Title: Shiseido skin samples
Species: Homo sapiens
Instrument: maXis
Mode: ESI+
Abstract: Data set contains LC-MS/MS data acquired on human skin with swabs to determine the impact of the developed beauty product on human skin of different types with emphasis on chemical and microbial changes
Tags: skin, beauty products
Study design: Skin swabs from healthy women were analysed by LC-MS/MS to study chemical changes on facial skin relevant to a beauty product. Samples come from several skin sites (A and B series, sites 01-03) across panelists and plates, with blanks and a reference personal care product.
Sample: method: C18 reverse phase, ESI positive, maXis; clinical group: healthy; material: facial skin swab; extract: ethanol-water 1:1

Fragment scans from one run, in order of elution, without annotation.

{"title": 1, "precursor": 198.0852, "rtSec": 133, "mz": [109.0637,139.0572,141.0551,145.0229,146.0541,154.0555,161.1292,174.9746,175.0310,176.0683,176.9961,181.0313,189.0471,191.0745,192.9855,198.0833], "intensity": [3,4,2,3,3,18,2,10,3,17,5,3,3,3,3,100]}

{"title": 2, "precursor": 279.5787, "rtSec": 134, "mz": [116.9928,142.9989,153.0541,161.0191,165.0090,170.0542,185.0796,187.0240,187.0527,201.0053,202.0457,207.0170,217.0550,221.0914,242.8993,268.0709,277.0849,278.0717], "intensity": [17,15,19,15,15,15,48,16,16,18,32,16,29,20,17,100,29,24]}

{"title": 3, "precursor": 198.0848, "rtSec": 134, "mz": [117.0390,126.0456,133.9768,145.0541,151.0399,154.0576,174.9843,175.9891,176.0678,176.9831,186.9641,189.0418,198.0832], "intensity": [4,5,5,10,3,15,5,4,11,3,3,3,100]}

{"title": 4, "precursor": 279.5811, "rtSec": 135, "mz": [97.0290,184.9471,185.0179,185.0809,195.1287,210.0760,213.0788,216.1228,218.1072,221.0379,227.0609,251.0894,259.0670,261.0290,261.0741,266.0743,268.0627,277.0728], "intensity": [29,24,15,100,16,17,23,19,18,21,31,18,23,21,18,15,35,25]}

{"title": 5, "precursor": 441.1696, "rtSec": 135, "mz": [219.0523,233.0571,263.0692,264.0876,291.2331,295.3394,314.8437,320.9335,351.1351,352.1461,371.1728,379.0200,395.1567,396.1602,397.1850,423.2328,437.8763,439.2024], "intensity": [16,7,7,7,5,8,5,4,14,4,6,7,100,11,9,4,6,5]}

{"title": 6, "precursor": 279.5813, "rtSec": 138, "mz": [101.0589,153.0633,169.0739,170.0589,185.0807,189.0109,209.0142,219.0255,220.0506,232.0604,236.0503,237.0267,249.9399,251.9140,259.0688,259.1326,268.0718,277.0750], "intensity": [17,17,18,23,53,18,17,20,17,19,21,16,16,16,65,22,100,52]}

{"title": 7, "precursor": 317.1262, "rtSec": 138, "mz": [151.0663,177.0560,179.0396,182.0700,184.0432,194.0556,194.0819,197.0821,209.0807,210.0988,227.0913,253.9290,263.0917,281.1017,281.1622,282.1005,292.9537,315.1505], "intensity": [22,25,23,30,23,100,37,80,62,32,63,23,37,51,22,22,25,27]}

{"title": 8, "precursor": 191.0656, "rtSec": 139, "mz": [87.0432,89.0573,138.0298,169.0522,174.0041,174.8860,174.9718,175.0433,178.9976,191.0650], "intensity": [57,54,18,57,57,20,12,64,32,100]}

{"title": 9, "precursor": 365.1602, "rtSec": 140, "mz": [246.8427,247.0660,303.1150,306.9063,309.8491,319.9882,322.0410,345.0792,358.1633,362.9381,362.9978,363.1624,365.1568], "intensity": [3,2,2,3,4,1,3,2,1,2,1,3,100]}

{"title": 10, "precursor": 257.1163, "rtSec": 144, "mz": [123.1180,132.9704,160.0593,182.0680,182.0806,189.0771,198.0804,202.1091,204.0860,237.0664,238.1946,239.0702,239.1483,240.1544,245.1506,249.0721,257.1164], "intensity": [6,3,6,4,6,11,6,4,7,4,4,1,18,5,4,3,100]}

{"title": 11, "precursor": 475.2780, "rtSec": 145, "mz": [89.0592,99.0464,151.1172,163.0931,195.1334,269.1533,294.1367,303.9898,307.1678,331.8853,332.0249,338.8892,369.8937,379.1461,420.7418,429.2864,450.9162,475.2743], "intensity": [32,24,17,52,17,20,16,14,18,23,16,12,13,15,22,13,16,100]}

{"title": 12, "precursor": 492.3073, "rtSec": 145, "mz": [99.0414,131.0718,133.0992,245.0406,340.9883,372.8617,412.8813,423.2068,424.2237,445.1721,445.2013,446.8391,460.0763,460.2192,464.1887,475.2709,478.3555,485.9550], "intensity": [28,29,29,27,22,21,27,43,78,22,30,24,21,35,33,100,23,30]}

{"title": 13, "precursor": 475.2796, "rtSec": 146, "mz": [131.0732,160.9960,177.1079,190.1044,195.1227,219.1207,223.0601,235.0755,269.1620,274.8422,295.1172,307.1804,360.9622,399.1317,440.2221,446.9617,457.8264,473.2791], "intensity": [73,90,81,62,94,54,60,94,97,54,64,52,51,100,52,81,68,58]}

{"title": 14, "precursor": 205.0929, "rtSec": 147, "mz": [101.0624,126.0427,139.0521,152.0600,161.0648,163.0262,183.0778,184.0807,189.0409,196.0935,205.0912], "intensity": [1,1,3,1,16,2,24,1,4,1,100]}

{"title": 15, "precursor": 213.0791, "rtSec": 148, "mz": [119.0715,123.1195,126.0209,133.0891,138.0320,143.9924,147.0403,155.0715,160.9932,168.1401,172.9680,176.9807,177.0471,182.0577,188.9243,196.1254,205.0167,213.0787], "intensity": [15,13,18,14,47,17,25,20,29,25,22,18,22,16,17,18,43,100]}

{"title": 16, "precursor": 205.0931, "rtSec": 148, "mz": [117.0412,139.0508,145.0198,152.0586,161.0652,183.0787,189.0439,205.0916], "intensity": [1,3,2,1,17,22,1,100]}

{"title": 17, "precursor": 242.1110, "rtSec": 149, "mz": [145.0638,153.0509,153.0866,163.1487,167.0685,175.0325,189.0437,189.0794,198.0793,204.1675,205.8019,207.0564,220.0944,224.0538,224.9438,233.0682,239.9407,242.1117], "intensity": [4,3,3,2,6,2,2,8,3,2,1,2,20,3,2,2,2,100]}

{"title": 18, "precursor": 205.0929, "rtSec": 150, "mz": [161.0653,163.0263,168.9202,170.9575,174.0758,183.0789,205.0898], "intensity": [24,11,10,9,14,23,100]}

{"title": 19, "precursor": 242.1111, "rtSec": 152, "mz": [145.0486,152.0619,158.0297,167.0686,167.1368,174.0728,181.0370,189.0434,189.0776,193.0397,198.0772,202.1477,207.0631,207.1116,220.0960,221.0925,223.0434,223.9916], "intensity": [30,25,33,69,5,29,19,27,56,29,32,27,23,7,100,27,9,19]}

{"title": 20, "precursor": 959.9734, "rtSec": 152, "mz": [375.9124,378.0182,381.3377,430.7565,433.1223,469.1455,498.9318,586.1771,591.1573,728.0399,775.2018,801.9501,853.1064,920.1767,922.9933,941.4958,957.9855,959.9628], "intensity": [11,14,9,12,18,12,11,14,17,10,24,20,12,12,11,17,14,100]}

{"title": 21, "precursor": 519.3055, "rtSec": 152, "mz": [99.0421,101.0633,175.0958,247.9381,251.1480,270.0543,294.1338,328.8988,342.9153,368.8809,448.1440,480.2732,498.4940,507.4955,507.9896,516.5034,517.3385,519.3065], "intensity": [19,28,21,37,32,21,25,21,19,23,19,21,72,54,22,22,23,100]}

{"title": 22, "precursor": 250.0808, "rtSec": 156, "mz": [87.0433,110.0133,115.0423,138.9714,155.0168,163.0515,170.9945,177.0115,179.0239,191.9417,193.0634,201.0085,207.0324,209.9477,216.9373,219.0211,229.0545,237.0320], "intensity": [56,85,85,54,55,45,65,56,43,65,100,52,48,83,79,71,60,83]}

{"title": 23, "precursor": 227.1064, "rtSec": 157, "mz": [159.0517,161.0636,162.0365,163.0279,175.0059,181.0392,183.0787,189.0409,190.0442,191.9455,201.0394,205.0894,205.1722,207.0554,215.0590,223.0397,227.1052], "intensity": [2,7,3,6,2,3,13,3,2,4,3,22,1,4,2,3,100]}

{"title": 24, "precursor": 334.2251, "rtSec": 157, "mz": [215.1281,216.1326,334.2231], "intensity": [71,8,100]}

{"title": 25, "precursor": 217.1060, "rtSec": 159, "mz": [175.0942,177.0050,179.9967,191.0686,198.9680,199.9788,201.0990,217.1040], "intensity": [9,7,5,13,12,10,8,100]}

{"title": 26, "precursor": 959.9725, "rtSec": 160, "mz": [304.0886,352.8692,385.0823,429.0852,460.9894,472.0454,475.8766,508.1365,524.5607,555.2941,620.4533,670.8804,715.3792,792.6511,830.0121,867.0218,922.9744,959.9716], "intensity": [15,18,12,14,25,23,30,19,17,12,22,13,12,20,12,16,18,100]}

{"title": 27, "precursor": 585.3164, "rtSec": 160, "mz": [163.0391,245.0350,273.1590,291.0867,304.8575,362.7805,426.5170,436.7885,438.8560,481.2727,515.7830,522.9448,523.2728,524.2450,531.7697,542.9813,566.7949,585.3116], "intensity": [8,12,7,13,7,8,8,9,8,12,12,7,7,9,6,8,9,100]}

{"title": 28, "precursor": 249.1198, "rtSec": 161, "mz": [145.0187,161.0666,174.0766,183.0795,189.0463,196.0858,205.0926,207.0568,227.1034,233.0691,249.1176], "intensity": [1,3,1,4,3,2,12,5,22,6,100]}

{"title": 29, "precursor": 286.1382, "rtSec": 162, "mz": [108.0448,153.0442,156.0111,157.0193,174.0742,189.0381,189.0856,195.0079,209.0688,219.0592,220.1016,223.0320,232.8841,233.1092,264.1290,279.1417,284.2941,286.1373], "intensity": [7,11,18,9,5,10,9,7,5,5,8,4,5,11,12,7,5,100]}

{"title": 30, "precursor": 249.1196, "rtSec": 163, "mz": [161.0650,174.0732,183.0802,189.0436,196.0903,205.0922,207.0530,208.0589,227.1046,233.0713,249.1176], "intensity": [3,3,4,5,1,7,4,2,30,7,100]}

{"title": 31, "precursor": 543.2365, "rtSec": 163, "mz": [190.0455,207.0505,233.0671,249.1160,251.0774,253.8517,259.0777,277.0968,347.1397,405.9619,453.2046,453.9981,483.5374,496.5208,497.2252,498.2251,499.2241,519.5349], "intensity": [6,9,10,10,5,6,6,14,7,5,11,5,6,6,100,16,10,5]}

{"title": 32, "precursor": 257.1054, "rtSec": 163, "mz": [138.0355,176.8363,194.9955,197.1295,207.0188,227.9129,232.9630,238.1477,239.1656,240.1552,249.0424], "intensity": [98,13,47,50,45,70,54,39,63,42,100]}

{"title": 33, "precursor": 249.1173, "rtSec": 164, "mz": [107.0493,131.0887,145.0667,147.0840,159.0817,161.0982,183.0818,184.0596,184.9387,187.0779,189.0457,204.0746,205.0956,212.9303,216.1273,226.1063,233.0705,249.1140], "intensity": [4,6,5,5,6,4,3,5,3,9,3,7,4,3,3,3,3,100]}

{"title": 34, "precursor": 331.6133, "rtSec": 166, "mz": [84.9600,97.0826,125.0585,151.0372,162.9916,181.0494,219.0609,253.0344,288.0856,288.8599,292.0987,292.9272,294.9175,296.1091,299.1022,303.1940,318.0000,329.1901], "intensity": [43,59,34,32,38,100,47,33,32,30,43,38,57,36,53,61,42,27]}

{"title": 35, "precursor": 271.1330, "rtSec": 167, "mz": [133.0834,161.0645,163.0311,174.0758,183.0825,187.0250,189.0419,205.0935,207.0515,225.1105,227.1025,233.0711,234.9523,249.1156,250.1141,251.0828,259.0909,271.1304], "intensity": [1,4,1,1,1,1,3,2,2,1,5,5,2,11,1,5,1,100]}

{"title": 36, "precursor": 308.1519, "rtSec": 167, "mz": [144.9568,167.0666,181.0462,213.8824,233.0539,237.0666,252.0832,264.1229,266.0836,274.1396,281.2251,286.1364,306.1487,308.1488], "intensity": [13,27,15,20,16,22,17,18,18,44,12,34,12,100]}

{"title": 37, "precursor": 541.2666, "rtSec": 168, "mz": [137.0594,181.0506,182.0588,250.9064,259.9339,270.1419,271.1339,303.1120,306.8704,325.0846,416.8186,456.7994,498.4908,507.4972,508.0050,524.8140,539.2636,541.2634], "intensity": [3,6,3,2,2,3,3,3,3,4,3,2,4,8,2,2,9,100]}

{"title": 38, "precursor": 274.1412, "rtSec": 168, "mz": [169.0405,186.9218,189.0123,193.0715,210.0630,219.0841,229.0987,234.9469,236.8707,236.8970,254.9640,256.9578,257.1134,259.0859,260.9470,266.0904,272.1341,274.1393], "intensity": [26,20,19,25,32,19,29,31,25,18,28,20,19,28,27,21,39,100]}

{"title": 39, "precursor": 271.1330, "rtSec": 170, "mz": [141.0245,167.0946,182.0423,183.0786,204.0890,205.0983,207.0528,219.0520,229.0371,233.0661,233.9716,234.9578,249.1205,251.0836,252.9640,252.9974,262.0290,262.2453], "intensity": [31,13,46,32,36,30,28,27,22,26,23,100,41,20,53,30,25,29]}

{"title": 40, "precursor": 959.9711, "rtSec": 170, "mz": [151.0477,157.0593,250.9683,395.4681,424.9075,469.0176,472.0651,483.0055,487.1458,601.9180,627.2055,672.2297,796.7401,858.7702,903.1758,951.9927,957.9950,959.9626], "intensity": [10,16,11,12,9,12,19,7,9,7,7,10,8,5,13,11,5,100]}

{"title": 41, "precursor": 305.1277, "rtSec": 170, "mz": [165.0713,193.0127,219.9150,226.0096,233.0666,233.8962,235.0894,261.1231,264.9037,268.0460,281.0462,282.1150,285.9059], "intensity": [29,29,36,23,8,21,40,21,16,36,21,100,22]}

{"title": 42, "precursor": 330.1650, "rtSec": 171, "mz": [175.0501,189.0439,189.0730,190.0958,224.0688,240.0516,273.1595,288.8907,293.2109,295.8893,302.0967,308.1106,308.9196,311.1123,311.1429,313.2023,317.0985,330.1620], "intensity": [8,7,6,5,5,6,6,5,10,6,9,5,5,5,5,6,6,100]}

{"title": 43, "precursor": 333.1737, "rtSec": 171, "mz": [136.0750,137.0865,167.0723,240.0747,240.9200,249.0959,273.1505,282.0221,296.0934,309.9041,312.9369,314.9297,315.9893,316.1279,322.7780,331.1734,331.2131,333.1738], "intensity": [12,7,5,11,8,7,6,5,8,9,9,7,9,8,6,24,9,100]}

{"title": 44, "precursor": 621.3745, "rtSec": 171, "mz": [133.0864,183.1165,189.1093,239.1607,247.9350,282.0634,321.0585,377.8359,398.8466,407.6753,456.0140,540.0096,557.0298,557.7787,604.8953,619.1995,619.2516,621.3699], "intensity": [44,17,14,15,14,17,13,18,13,17,16,27,18,16,14,65,18,100]}

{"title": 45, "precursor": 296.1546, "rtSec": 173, "mz": [89.0478,90.0687,111.0248,123.1168,131.0777,133.0824,184.1713,197.0871,216.1225,219.0919,223.8217,240.1148,250.1593,272.1288,277.0202,277.0730,294.1476,296.1548], "intensity": [3,3,4,5,3,4,3,3,4,3,4,3,7,3,3,3,13,100]}

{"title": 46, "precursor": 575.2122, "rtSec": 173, "mz": [131.0576,156.0872,237.0117,280.0521,350.9276,380.0445,433.4488,443.1591,478.4590,486.6743,529.1152,537.1470,566.9720,570.3165,572.3225,573.3189,573.5363,575.2078], "intensity": [5,5,4,4,5,5,3,4,5,4,5,5,4,3,62,14,5,100]}

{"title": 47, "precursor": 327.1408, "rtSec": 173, "mz": [98.9755,171.0078,175.0350,177.0051,207.0558,225.0923,233.0679,251.0780,252.0810,277.0991,280.0736,304.1341,305.1366,308.8993,321.1222,323.1299,325.2804,327.1393], "intensity": [6,8,5,6,6,7,11,19,7,18,6,100,6,5,7,5,6,11]}

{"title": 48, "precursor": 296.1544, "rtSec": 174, "mz": [115.0435,133.0912,137.0603,155.0808,161.0600,181.0514,193.0599,195.1032,202.1073,215.0227,218.0738,224.0606,249.1177,250.1739,261.1685,261.9181,286.1230,296.1519], "intensity": [8,9,10,10,10,13,8,12,7,9,12,7,13,12,8,7,12,100]}

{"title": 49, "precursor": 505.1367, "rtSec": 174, "mz": [145.0777,147.0461,181.0510,188.0836,191.0719,195.0426,338.1091,342.8618,366.0899,409.0484,422.8172,436.3890,443.1731,444.1693,444.2515,453.2498,502.1276,505.1301], "intensity": [5,7,13,4,11,4,4,4,5,4,3,5,6,4,4,26,4,100]}

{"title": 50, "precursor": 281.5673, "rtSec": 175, "mz": [89.0617,123.1142,168.0283,181.0507,202.0100,206.0711,219.0156,241.1118,251.9222,254.0862,257.0362,257.0846,259.9236,263.9072,270.0562,270.9308,271.0594,278.0178], "intensity": [20,20,20,100,14,12,30,18,20,18,15,30,9,18,49,16,24,16]}

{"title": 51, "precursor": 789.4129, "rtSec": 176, "mz": [141.0546,142.0677,178.1195,202.1069,328.1956,374.4340,428.7364,447.2482,492.9763,571.0879,573.4493,607.2415,619.2379,631.7181,639.1443,758.8416,769.7425,789.4090], "intensity": [2,2,2,3,2,5,2,2,2,2,2,2,3,4,2,2,2,100]}

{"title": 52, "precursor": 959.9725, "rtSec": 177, "mz": [197.0809,248.9180,268.1018,335.9143,442.4868,469.1568,497.0618,500.1768,591.1226,670.2542,718.6602,787.2556,811.1654,814.2870,875.3233,901.1353,957.3209,959.9701], "intensity": [20,26,23,26,33,27,29,20,19,28,35,20,22,20,21,28,23,100]}

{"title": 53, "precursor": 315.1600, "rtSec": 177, "mz": [89.0600,133.0864,152.0567,161.0644,166.0887,177.1133,188.1047,189.0431,218.0982,233.0697,240.1113,251.0801,271.1308,277.0945,283.1761,293.1433,307.1747,315.1566], "intensity": [4,6,2,4,2,2,4,3,8,9,3,3,4,9,4,9,3,100]}

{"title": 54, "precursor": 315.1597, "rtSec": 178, "mz": [89.0584,98.9751,133.0865,149.0594,161.0664,174.0801,177.1100,233.0697,240.1132,251.0788,257.0168,271.1367,277.0962,283.1718,293.1434,297.1118,307.1788,315.1561], "intensity": [7,4,6,6,4,4,6,10,6,5,6,7,5,4,17,5,6,100]}

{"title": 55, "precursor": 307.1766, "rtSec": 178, "mz": [89.0581,133.0824,144.0807,177.1137,185.0612,210.1205,232.1286,241.1352,283.1673,284.0109,284.0592,288.0861,298.9859,301.0171,302.0799,305.1582], "intensity": [100,71,31,52,17,41,31,30,48,18,31,35,23,21,26,74]}

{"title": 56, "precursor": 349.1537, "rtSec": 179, "mz": [89.0575,171.0801,181.0365,189.0035,189.0493,215.0607,229.1458,233.0597,251.0750,277.0921,301.1113,318.1638,321.1321,325.0619,326.1482,327.1033,327.1555,338.9083], "intensity": [23,16,28,18,23,16,55,17,48,22,28,21,23,16,100,19,17,19]}

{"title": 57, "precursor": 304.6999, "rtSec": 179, "mz": [89.0574,137.0604,146.0940,148.0300,167.0615,177.1095,181.0509,183.0792,201.0092,206.8857,210.0718,215.1261,225.0596,237.0551,242.9196,282.0996,283.1001,303.1324], "intensity": [58,100,77,78,61,54,63,56,87,76,61,51,75,57,70,56,85,85]}

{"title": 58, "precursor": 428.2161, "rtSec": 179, "mz": [89.0627,133.0869,153.0538,173.0795,203.1086,216.1233,234.0702,251.1125,262.1352,318.1632,349.1890,391.2072,393.2195,393.2458,425.2038,425.7059,426.2059,428.2128], "intensity": [5,10,7,9,6,7,5,7,6,8,15,7,8,6,7,21,8,100]}

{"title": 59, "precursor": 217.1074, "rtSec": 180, "mz": [139.1095,183.2262,199.9987,217.1062], "intensity": [7,5,9,100]}

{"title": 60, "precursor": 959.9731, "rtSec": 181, "mz": [265.0867,388.2099,399.9398,484.7590,485.9601,488.0305,517.0139,605.1603,647.2216,651.8177,664.7333,732.1648,744.6707,823.7404,828.8439,855.4388,863.6196,959.9603], "intensity": [16,16,20,15,15,12,12,21,11,21,12,12,19,11,12,15,21,100]}

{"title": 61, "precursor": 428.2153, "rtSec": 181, "mz": [89.0577,125.0612,133.0863,151.1038,177.1119,195.1248,197.0773,240.1577,241.1071,255.9399,262.1432,283.1760,285.1410,301.0782,347.1808,391.1913,426.6989,428.2099], "intensity": [62,42,58,59,40,100,46,26,27,33,28,52,31,25,38,80,26,70]}

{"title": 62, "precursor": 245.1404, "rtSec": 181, "mz": [98.9802,171.0977,204.0203,227.1302,237.0083,245.1409], "intensity": [20,10,8,23,12,100]}

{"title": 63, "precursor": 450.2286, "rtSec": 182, "mz": [89.0651,123.0434,185.0784,187.0990,217.1029,259.1231,261.1153,261.1347,305.1527,349.1813,350.1931,393.2034,423.2188,432.7120,447.2173,447.7230,448.2168,450.2260], "intensity": [3,4,3,3,8,4,3,4,8,3,3,5,4,4,13,26,9,100]}

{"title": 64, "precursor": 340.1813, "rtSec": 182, "mz": [88.0481,89.0592,107.0763,137.0583,154.0538,190.0124,193.1245,211.1197,233.0826,251.0860,272.0180,277.0926,279.0951,290.1084,337.6671,338.1707,338.6650,340.1779], "intensity": [3,8,2,3,3,4,4,4,3,2,3,4,2,3,4,5,3,100]}

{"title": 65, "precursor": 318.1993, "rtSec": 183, "mz": [89.0602,99.0439,102.0664,131.0704,133.0840,146.0952,174.0540,175.1003,177.1086,212.0132,221.1354,241.0660,253.0529,283.1751,291.1154,297.1043,299.1825,316.1190], "intensity": [100,18,19,19,82,17,19,17,59,17,26,17,18,27,19,39,18,19]}

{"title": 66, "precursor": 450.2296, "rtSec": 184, "mz": [109.0329,133.0835,134.0913,197.0833,219.1258,261.1324,271.1537,283.1786,284.1843,305.1542,349.1909,369.1487,431.7037,435.2218,447.2092,447.7149,448.2185,450.2307], "intensity": [9,17,14,9,10,11,11,22,10,22,14,10,16,14,14,27,18,100]}

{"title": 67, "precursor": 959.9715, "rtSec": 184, "mz": [357.0216,512.1996,548.1209,619.2151,655.1888,747.6353,787.1735,822.8983,835.1091,838.6437,850.0543,862.8992,872.6323,873.8293,902.0538,933.3616,940.9755,959.9679], "intensity": [17,15,16,18,12,12,21,12,12,13,11,23,15,13,11,13,14,100]}

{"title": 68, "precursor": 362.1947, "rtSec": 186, "mz": [89.0606,166.0908,176.0958,209.0523,217.1082,219.0908,227.9402,244.0656,263.0796,294.9777,307.1327,315.6704,329.9281,351.1534,351.1896,360.1859,360.6803,362.1924], "intensity": [6,4,4,3,4,3,5,4,5,3,3,3,3,3,3,8,5,100]}

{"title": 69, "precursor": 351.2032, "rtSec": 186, "mz": [89.0593,101.0578,129.0563,133.0859,144.0801,149.0353,166.0911,177.1137,178.1136,217.1061,221.1390,232.1225,245.9955,254.1421,259.0101,309.1307,310.0903,329.1830], "intensity": [100,17,16,76,24,23,20,51,28,18,17,16,17,15,16,16,16,17]}

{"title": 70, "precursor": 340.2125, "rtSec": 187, "mz": [89.0605,90.0625,124.0780,133.0852,143.1057,146.9982,177.1144,221.1344,227.0692,236.8690,245.1446,263.0842,310.0874,322.2593,327.1997], "intensity": [100,17,23,93,17,15,82,19,15,21,24,17,21,5,13]}

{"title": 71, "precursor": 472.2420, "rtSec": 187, "mz": [133.0835,151.0968,177.1145,195.1219,217.1041,239.1513,277.0916,283.1781,303.1461,327.2007,329.1552,349.1815,391.1971,393.2181,435.2242,436.2345,469.2302,472.2432], "intensity": [15,20,22,18,13,39,14,24,12,19,12,24,15,20,21,14,25,100]}

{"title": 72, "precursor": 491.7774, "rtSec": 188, "mz": [89.0596,109.0283,133.0863,173.0811,195.1222,217.1097,233.0732,261.1329,285.1325,305.1582,329.1602,349.1816,391.1928,393.2112,394.2186,437.2364,467.7498,479.2549], "intensity": [70,29,64,65,51,67,26,85,41,87,30,100,33,73,36,67,31,31]}

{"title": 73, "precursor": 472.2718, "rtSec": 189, "mz": [89.0601,125.0934,133.0863,153.0557,177.1150,195.1240,196.0937,233.0677,239.1498,283.1735,285.1342,327.2016,329.1839,338.1799,371.2325,415.2424,435.2205,466.3457], "intensity": [36,20,100,47,39,56,20,19,59,72,39,55,25,22,29,19,43,20]}

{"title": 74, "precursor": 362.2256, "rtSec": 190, "mz": [89.0605,99.0588,131.0702,133.0856,151.0963,155.0973,164.1022,175.1040,177.1117,178.1118,181.0499,195.1340,199.1250,221.1331,265.1689,283.1774,309.1956,327.2012], "intensity": [62,5,5,100,4,4,6,6,58,10,6,5,9,7,8,19,12,5]}
